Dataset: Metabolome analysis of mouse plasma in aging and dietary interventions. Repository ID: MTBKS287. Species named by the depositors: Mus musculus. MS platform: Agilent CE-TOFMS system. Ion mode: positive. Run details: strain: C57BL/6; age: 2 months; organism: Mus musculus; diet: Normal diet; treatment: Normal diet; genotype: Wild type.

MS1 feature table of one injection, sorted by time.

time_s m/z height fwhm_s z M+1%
294 66.417 5.6e3 5 - -
294 182.038 2.7e3 5 - -
295 66.160 1.2e4 15 - -
295 197.229 2.4e3 133 - -
295 67.399 2.4e3 7 - -
296 65.953 9.3e3 6 - -
297 101.009 2.7e3 16 - -
298 297.245 2.4e3 7 - -
299 116.996 4.5e3 5 - -
299 67.200 3.1e3 9 - -
300 129.033 1.0e4 20 - -
300 68.017 3.9e3 6 - -
300 162.990 3.6e3 7 - -
301 65.958 8.9e3 5 - -
301 66.389 6.2e3 6 - -
301 55.037 1.0e4 18 - -
302 66.024 8.7e3 11 - -
303 66.879 3.4e3 6 - -
305 182.032 2.8e3 11 - -
305 66.662 4.3e3 5 - -
306 203.078 2.9e3 128 - -
307 129.029 1.0e4 11 - -
307 66.399 5.9e3 6 - -
307 66.160 1.2e4 3 - -
307 66.319 6.8e3 4 - -
307 93.053 5.2e3 22 - -
307 183.211 2.5e3 43 - -
308 66.521 5.0e3 11 - -
308 66.752 3.8e3 9 - -
308 66.823 3.4e3 4 - -
308 66.945 3.3e3 5 - -
308 297.238 2.6e3 9 - -
309 64.018 2.6e3 36 - -
310 66.230 7.9e3 4 - -
310 116.997 4.8e3 8 - -
310 162.990 4.0e3 8 - -
310 68.075 2.6e3 11 - -
310 84.962 2.6e3 121 - -
310 101.013 2.5e3 11 - -
311 84.077 2.2e3 139 - -
